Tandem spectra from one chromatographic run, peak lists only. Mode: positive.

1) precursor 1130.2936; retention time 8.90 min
{"peak_list": [[223.064,0.01],[266.999,0.01],[281.050,0.02],[297.082,0.01],[341.017,0.02],[355.069,0.09],[371.101,0.15],[429.089,0.06],[445.119,0.10],[503.107,0.02],[519.137,0.02],[1130.293,1.00]]}

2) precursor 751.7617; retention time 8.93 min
{"peak_list": [[88.114,0.27],[89.116,0.02],[102.129,0.09],[278.280,0.02],[310.316,0.03],[311.315,0.02],[634.637,0.08],[646.656,0.13],[650.645,0.03],[652.657,0.16],[664.659,0.04],[709.399,0.03],[710.380,0.59],[711.382,0.03],[716.587,0.02],[751.765,1.00]]}

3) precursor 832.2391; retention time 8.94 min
{"peak_list": [[147.065,0.02],[207.032,0.02],[221.084,0.09],[266.998,0.03],[281.051,0.15],[295.103,0.02],[341.018,0.06],[355.069,0.40],[400.983,0.02],[415.036,0.06],[429.088,0.09],[489.052,0.02],[503.106,0.09],[577.124,0.04],[815.210,0.03],[832.236,1.00]]}

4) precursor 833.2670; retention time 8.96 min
{"peak_list": [[147.066,0.05],[221.084,0.22],[222.084,0.09],[266.999,0.06],[281.051,0.37],[282.052,0.20],[341.019,0.12],[342.019,0.09],[355.070,1.00],[356.071,0.78],[415.036,0.10],[416.038,0.10],[429.089,0.15],[430.090,0.18],[503.108,0.12],[504.107,0.21],[578.125,0.11],[816.216,0.08]]}

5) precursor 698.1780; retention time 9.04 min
{"peak_list": [[498.149,0.03],[521.141,0.10],[594.180,0.19],[638.158,1.00],[656.162,0.04],[698.179,0.50]]}

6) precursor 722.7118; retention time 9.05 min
{"peak_list": [[59.063,0.08],[369.347,0.01],[423.346,0.02],[425.360,0.04],[449.363,0.02],[463.378,0.02],[521.464,0.02],[547.479,0.01],[561.487,0.02],[575.507,0.02],[607.566,0.02],[646.660,0.02],[664.649,0.02],[687.606,0.01],[704.685,0.02],[705.513,0.02],[720.405,0.01],[722.710,1.00]]}

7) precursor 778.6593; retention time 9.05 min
{"peak_list": [[221.047,0.13],[237.040,0.03],[461.292,0.05],[473.328,0.24],[577.520,0.03],[725.608,0.11],[743.616,0.91],[761.637,0.11],[778.656,1.00]]}

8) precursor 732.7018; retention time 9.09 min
{"peak_list": [[88.114,0.12],[184.073,0.05],[337.271,0.01],[356.070,0.01],[369.350,0.02],[370.354,0.04],[371.355,0.02],[371.376,0.01],[435.379,0.01],[547.325,0.01],[547.353,0.01],[697.559,0.01],[697.589,0.02],[697.637,0.01],[714.598,0.01],[714.724,0.01],[715.587,0.01],[732.695,1.00]]}

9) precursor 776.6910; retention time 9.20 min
{"peak_list": [[88.113,0.11],[102.091,0.03],[118.085,0.03],[132.136,0.03],[360.354,0.09],[479.396,0.04],[551.480,0.04],[574.488,0.04],[575.483,0.04],[577.512,0.25],[640.627,1.00],[658.629,0.03],[675.663,0.21],[680.615,0.06],[716.571,0.04],[741.748,0.04],[759.602,0.06],[759.715,0.15]]}

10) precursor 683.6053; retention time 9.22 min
{"peak_list": [[367.336,0.25],[368.338,0.32],[369.351,0.72],[370.355,1.00],[648.576,0.48],[665.603,0.03]]}

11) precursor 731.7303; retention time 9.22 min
{"peak_list": [[74.098,0.15],[88.115,0.01],[124.999,0.01],[183.177,0.01],[184.073,0.07],[264.268,0.02],[370.347,0.01],[475.466,0.01],[640.636,0.03],[666.403,0.03],[671.605,0.07],[671.627,0.02],[671.686,0.01],[695.583,0.01],[713.665,0.02],[713.706,0.02],[731.724,1.00]]}

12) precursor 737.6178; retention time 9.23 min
{"peak_list": [[59.063,0.27],[437.363,0.34],[438.367,0.42],[439.378,0.56],[440.381,0.99],[463.377,0.51],[464.379,0.98],[466.399,0.14],[491.410,0.14],[492.407,0.18],[520.443,0.25],[522.458,0.17],[548.477,0.18],[550.496,0.15],[575.504,0.24],[576.504,1.00],[604.537,0.19],[702.574,0.26]]}

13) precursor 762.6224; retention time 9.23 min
{"peak_list": [[184.072,0.05],[463.378,0.21],[465.394,0.59],[491.409,0.31],[517.422,0.05],[519.442,0.21],[545.456,0.27],[547.473,0.09],[573.487,0.24],[575.505,0.05],[601.519,0.21],[680.621,1.00],[702.609,0.06],[745.634,0.11]]}

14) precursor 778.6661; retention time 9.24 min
{"peak_list": [[193.015,0.02],[221.047,0.10],[237.043,0.02],[369.352,0.02],[461.292,0.04],[473.331,0.16],[661.667,0.05],[679.672,0.03],[696.603,0.04],[713.577,0.02],[725.609,0.07],[743.621,0.59],[760.650,0.02],[761.630,0.07],[778.664,1.00]]}

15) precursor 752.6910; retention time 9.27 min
{"peak_list": [[88.077,0.04],[88.113,1.00],[89.116,0.06],[361.273,0.24],[362.215,0.05],[369.353,0.09],[392.287,0.13],[454.400,0.04],[577.511,0.04],[611.526,0.11],[637.550,0.05],[661.664,0.05],[665.567,0.05],[685.669,0.04],[711.380,0.19],[717.589,0.13],[734.715,0.08],[735.530,0.08]]}

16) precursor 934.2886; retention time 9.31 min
{"peak_list": [[88.115,0.01],[219.169,0.01],[573.493,0.01],[599.498,0.01],[621.501,0.01],[622.493,0.01],[623.497,0.01],[624.513,0.01],[625.510,0.01],[634.496,0.01],[749.415,0.01],[874.541,0.01],[874.576,0.01],[881.558,0.01],[899.753,0.01],[917.743,0.01],[934.286,1.00]]}

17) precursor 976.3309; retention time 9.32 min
{"peak_list": [[88.113,0.30],[833.614,0.01],[894.669,0.02],[911.497,0.04],[916.424,0.01],[916.500,0.02],[923.516,0.01],[976.332,1.00]]}

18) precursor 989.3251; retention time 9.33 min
{"peak_list": [[100.113,0.06],[101.114,0.02],[669.481,0.03],[681.606,0.02],[822.459,0.04],[824.486,0.02],[844.648,0.02],[864.573,0.05],[867.540,0.02],[894.514,0.05],[901.781,0.02],[908.514,0.06],[908.541,0.08],[922.558,0.03],[954.608,0.09],[971.793,0.02],[972.575,0.06],[989.335,1.00]]}

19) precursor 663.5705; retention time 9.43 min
{"peak_list": [[147.116,0.03],[161.131,0.03],[277.216,0.14],[295.227,0.32],[369.351,1.00],[495.264,0.08],[551.337,0.06],[562.392,0.05],[576.415,0.06],[607.393,0.09],[663.565,0.99]]}

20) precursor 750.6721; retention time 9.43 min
{"peak_list": [[88.113,0.11],[451.375,0.03],[453.390,0.01],[477.393,0.08],[479.406,0.05],[491.407,0.01],[493.423,0.02],[505.422,0.04],[521.454,0.03],[549.487,0.31],[563.505,0.03],[577.524,0.02],[591.532,0.01],[609.521,0.01],[715.591,0.01],[750.664,1.00]]}

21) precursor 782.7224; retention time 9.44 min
{"peak_list": [[88.112,0.23],[124.996,0.02],[184.072,0.55],[495.452,0.03],[523.459,0.06],[551.482,0.04],[551.502,0.15],[599.489,0.04],[723.495,0.14],[747.630,0.05],[747.694,0.02],[780.123,0.05],[782.716,1.00]]}

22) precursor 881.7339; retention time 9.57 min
{"peak_list": [[59.063,0.03],[184.074,0.01],[576.503,0.01],[577.518,0.01],[587.499,0.01],[762.526,0.01],[792.552,0.01],[796.650,0.22],[821.590,0.02],[846.681,0.02],[863.750,0.01],[864.765,0.01],[881.726,1.00]]}

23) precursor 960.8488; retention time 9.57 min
{"peak_list": [[88.114,0.07],[613.478,0.05],[615.493,0.09],[623.496,0.04],[625.517,0.16],[647.502,0.10],[649.515,0.94],[651.536,0.09],[925.782,0.12],[943.742,0.27],[960.842,1.00]]}

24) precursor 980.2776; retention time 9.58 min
{"peak_list": [[147.065,0.01],[207.032,0.01],[221.084,0.05],[266.999,0.01],[281.051,0.10],[295.103,0.02],[341.017,0.05],[355.070,0.10],[369.119,0.01],[415.036,0.03],[429.088,0.17],[489.052,0.01],[503.106,0.14],[725.163,0.01],[963.243,0.03],[963.721,0.03],[977.147,0.01],[980.273,1.00]]}

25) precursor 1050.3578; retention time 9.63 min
{"peak_list": [[88.113,0.20],[184.073,0.14],[795.645,0.04],[822.661,0.06],[823.668,0.02],[899.712,0.02],[907.646,0.01],[936.549,0.01],[937.543,0.01],[967.634,0.01],[969.514,0.01],[1006.638,0.04],[1015.852,0.01],[1050.353,1.00]]}

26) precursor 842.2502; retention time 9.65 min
{"peak_list": [[261.222,0.04],[355.071,0.04],[371.100,0.03],[496.447,0.03],[543.442,0.07],[545.456,1.00],[547.469,0.29],[571.472,0.37],[573.488,0.09],[597.488,0.08],[599.498,0.58],[601.519,0.06],[602.518,0.06],[807.670,0.04],[825.696,0.45],[842.239,0.07]]}

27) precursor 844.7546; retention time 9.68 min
{"peak_list": [[544.445,0.07],[545.450,0.31],[546.457,0.58],[547.464,0.86],[548.474,0.60],[549.478,0.60],[571.469,0.10],[572.473,0.30],[573.478,0.37],[574.490,0.09],[575.492,0.12],[597.488,0.08],[598.488,0.36],[599.493,0.56],[600.504,0.23],[601.507,0.31],[809.689,0.13],[827.700,1.00]]}

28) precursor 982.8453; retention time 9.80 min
{"peak_list": [[88.113,0.07],[897.691,0.17],[899.697,0.04],[900.704,1.00],[924.712,0.18],[965.734,0.18]]}

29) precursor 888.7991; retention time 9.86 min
{"peak_list": [[88.113,0.29],[573.489,0.02],[575.503,0.24],[577.518,0.24],[589.482,0.02],[601.519,0.23],[603.535,0.16],[615.499,0.02],[871.734,0.09],[885.957,0.01],[888.789,1.00]]}

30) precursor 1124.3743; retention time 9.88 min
{"peak_list": [[88.113,0.20],[950.621,0.02],[1064.578,0.02],[1064.661,0.02],[1089.814,0.02],[1106.620,0.08],[1124.376,1.00]]}

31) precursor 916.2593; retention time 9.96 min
{"peak_list": [[88.113,0.07],[602.518,0.03],[603.533,0.49],[604.538,1.00],[605.542,0.14],[616.500,0.06],[898.756,0.21],[899.759,0.06],[916.269,0.06]]}

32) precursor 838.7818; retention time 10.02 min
{"peak_list": [[59.064,0.01],[88.113,0.21],[550.496,0.01],[551.501,0.08],[565.498,0.01],[579.526,0.02],[761.510,0.02],[773.539,0.01],[778.696,0.01],[791.545,0.01],[836.056,0.01],[838.779,1.00]]}

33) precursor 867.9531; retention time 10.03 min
{"peak_list": [[88.113,1.00],[89.116,0.32],[90.120,0.10],[116.146,0.09],[549.480,0.10],[552.502,0.10],[553.503,0.09],[563.804,0.11],[564.796,0.06],[565.792,0.10],[565.817,0.06],[578.518,0.15],[579.513,0.12],[579.531,0.15],[580.533,0.27],[608.565,0.06],[838.708,0.08],[850.765,0.10]]}

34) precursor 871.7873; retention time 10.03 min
{"peak_list": [[261.222,0.13],[313.274,0.10],[549.488,0.16],[550.491,0.26],[571.472,0.13],[572.475,0.25],[573.487,0.41],[574.490,0.68],[575.502,0.67],[576.505,1.00],[577.518,0.17],[578.522,0.31],[597.487,0.47],[598.490,0.84],[599.503,0.14],[600.505,0.26],[836.720,0.17],[854.729,0.98]]}

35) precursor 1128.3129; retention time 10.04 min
{"peak_list": [[207.032,0.01],[221.085,0.03],[281.051,0.04],[295.105,0.02],[341.017,0.02],[355.071,0.10],[369.123,0.01],[415.037,0.01],[429.090,0.11],[503.110,0.04],[577.126,0.01],[651.152,0.01],[1111.287,0.04],[1128.316,1.00]]}

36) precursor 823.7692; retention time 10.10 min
{"peak_list": [[521.449,0.09],[522.459,0.21],[523.464,0.46],[524.473,0.75],[525.478,0.95],[526.480,0.62],[547.470,0.11],[548.475,0.56],[549.478,1.00],[550.481,1.00],[551.493,0.27],[552.498,0.28],[576.507,0.30],[577.510,0.74],[578.514,0.78],[579.525,0.16],[580.529,0.13],[606.545,0.09]]}

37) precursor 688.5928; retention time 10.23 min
{"peak_list": [[135.115,0.03],[147.113,0.03],[161.132,0.04],[189.164,0.04],[191.176,0.03],[203.178,0.05],[215.178,0.07],[217.197,0.03],[229.200,0.03],[257.223,0.06],[285.258,0.05],[287.239,0.03],[305.245,0.17],[365.325,0.04],[367.335,0.85],[369.350,1.00],[503.309,0.15],[671.576,0.39]]}

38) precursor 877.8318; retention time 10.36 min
{"peak_list": [[575.501,0.14],[576.505,0.53],[577.509,0.92],[578.514,1.00],[579.523,0.80],[580.526,0.62],[601.516,0.12],[602.521,0.50],[603.523,0.94],[604.527,0.81],[605.538,0.07],[606.542,0.06],[842.750,0.05],[860.766,0.30]]}

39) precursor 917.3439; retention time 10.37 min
{"peak_list": [[611.878,0.22],[612.882,1.00],[613.889,0.76],[614.894,0.14],[917.341,0.99]]}

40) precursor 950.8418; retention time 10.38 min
{"peak_list": [[313.254,0.13],[339.280,0.17],[575.501,0.17],[577.516,0.67],[601.518,0.10],[603.533,0.80],[623.505,0.09],[625.521,0.12],[627.533,0.12],[629.549,0.52],[631.562,0.04],[649.516,0.38],[651.533,0.80],[653.549,0.51],[677.549,0.46],[915.780,0.06],[933.788,1.00],[947.774,0.05]]}

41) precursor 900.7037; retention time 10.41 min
{"peak_list": [[245.227,0.03],[263.237,0.09],[265.252,0.06],[289.253,0.04],[337.273,0.04],[339.289,0.09],[575.502,0.13],[577.516,0.32],[599.500,0.50],[601.515,1.00],[603.530,0.88],[605.543,0.16],[627.531,0.36],[629.549,0.03],[865.762,0.14],[883.770,0.75],[897.924,0.06]]}

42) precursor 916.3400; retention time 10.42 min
{"peak_list": [[610.870,0.05],[611.878,0.37],[612.885,0.43],[613.890,0.17],[614.890,0.02],[916.337,1.00]]}

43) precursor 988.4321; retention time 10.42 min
{"peak_list": [[88.113,0.12],[89.117,0.01],[905.762,0.01],[906.758,0.12],[988.427,1.00]]}

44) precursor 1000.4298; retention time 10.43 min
{"peak_list": [[88.114,0.04],[100.115,0.03],[102.130,0.08],[116.143,0.02],[627.539,0.04],[651.545,0.02],[653.548,0.05],[655.565,0.10],[699.538,0.04],[894.857,0.03],[895.862,0.03],[919.615,0.02],[933.616,0.02],[940.717,0.03],[947.700,0.03],[983.787,0.03],[983.816,0.04],[1000.426,1.00]]}

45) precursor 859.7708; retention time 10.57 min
{"peak_list": [[575.501,0.04],[577.518,0.44],[579.535,0.07],[586.528,0.02],[603.532,0.29],[758.585,0.02],[841.754,0.04],[859.768,1.00]]}

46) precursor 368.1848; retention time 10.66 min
{"peak_list": [[84.082,0.06],[88.114,1.00],[102.128,0.48],[104.994,0.14],[211.141,0.10],[239.165,0.10],[281.105,0.57],[285.152,0.11],[351.245,0.13],[368.180,0.13]]}

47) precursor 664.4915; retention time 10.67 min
{"peak_list": [[147.118,0.05],[175.151,0.06],[233.228,0.04],[243.213,0.04],[287.271,0.04],[369.352,1.00],[496.269,0.09],[577.431,0.08],[608.399,0.07],[629.511,0.07],[629.543,0.05],[629.556,0.04]]}

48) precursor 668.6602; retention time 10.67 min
{"peak_list": [[369.352,0.45],[370.355,1.00],[371.358,0.74]]}

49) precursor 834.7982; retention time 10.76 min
{"peak_list": [[184.073,0.08],[535.501,0.19],[537.525,0.42],[549.481,0.04],[551.504,0.03],[561.518,0.52],[563.536,0.20],[575.500,0.12],[577.517,0.19],[589.560,0.05],[591.528,0.04],[605.539,0.08],[605.554,0.06],[774.574,0.11],[817.677,0.03],[817.758,0.08],[817.812,0.04],[834.787,1.00]]}

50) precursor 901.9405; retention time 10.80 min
{"peak_list": [[577.531,0.04],[578.525,0.06],[600.512,0.12],[600.610,0.05],[601.520,0.44],[602.518,1.00],[602.627,0.33],[603.538,0.29],[604.537,0.58],[604.638,0.07],[606.546,0.06],[622.644,0.05],[627.534,0.06],[628.535,0.04],[883.775,0.18],[883.870,0.06],[884.785,0.27],[884.866,0.26]]}

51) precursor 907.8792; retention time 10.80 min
{"peak_list": [[577.517,0.49],[578.522,0.80],[603.534,0.05],[604.537,0.22],[605.542,0.49],[606.548,0.61],[607.559,0.82],[608.565,1.00],[609.571,0.08],[610.576,0.07],[633.579,0.29],[634.584,0.70],[890.819,0.07],[904.939,0.03]]}

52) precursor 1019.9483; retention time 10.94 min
{"peak_list": [[369.351,0.36],[737.689,0.04],[937.818,0.04],[1019.948,1.00]]}

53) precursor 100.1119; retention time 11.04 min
{"peak_list": [[55.058,0.87],[58.069,0.07],[59.052,0.04],[70.065,0.06],[83.088,0.70],[100.115,1.00]]}

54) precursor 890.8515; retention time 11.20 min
{"peak_list": [[519.444,0.01],[547.472,0.03],[563.551,0.02],[575.500,0.07],[577.523,0.02],[589.557,0.09],[591.566,0.26],[593.587,0.39],[603.536,0.07],[605.550,0.03],[617.585,0.33],[619.602,0.05],[645.616,0.11],[647.638,0.02],[673.643,0.02],[873.831,0.08],[873.906,0.02],[890.843,1.00]]}

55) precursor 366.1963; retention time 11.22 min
{"peak_list": [[88.113,0.55],[201.047,0.11],[279.093,1.00],[366.196,0.35]]}

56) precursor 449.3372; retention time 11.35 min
{"peak_list": [[59.063,0.38],[88.114,0.03],[102.126,0.02],[344.969,0.02],[350.340,0.01],[366.194,0.02],[366.210,0.02],[368.334,0.02],[388.931,0.01],[449.339,1.00]]}

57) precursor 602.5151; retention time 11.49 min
{"peak_list": [[88.113,0.36],[555.243,0.02],[602.515,1.00]]}

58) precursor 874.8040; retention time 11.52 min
{"peak_list": [[263.239,0.03],[575.503,1.00],[576.501,0.05],[577.517,0.94],[601.517,1.00],[603.539,0.12],[857.754,0.17],[857.887,0.03]]}

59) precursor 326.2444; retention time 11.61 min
{"peak_list": [[88.114,1.00],[89.116,0.07],[102.129,0.05],[107.966,0.03],[181.015,0.03],[239.152,0.09],[265.960,0.04],[265.991,0.06],[266.152,0.03],[309.228,0.11],[326.248,0.91]]}

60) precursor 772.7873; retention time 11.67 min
{"peak_list": [[279.231,0.04],[298.274,0.03],[475.523,0.33],[492.548,0.05],[571.616,0.03],[643.636,0.03],[755.764,0.65],[772.790,1.00]]}

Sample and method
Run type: pooled QC
Method: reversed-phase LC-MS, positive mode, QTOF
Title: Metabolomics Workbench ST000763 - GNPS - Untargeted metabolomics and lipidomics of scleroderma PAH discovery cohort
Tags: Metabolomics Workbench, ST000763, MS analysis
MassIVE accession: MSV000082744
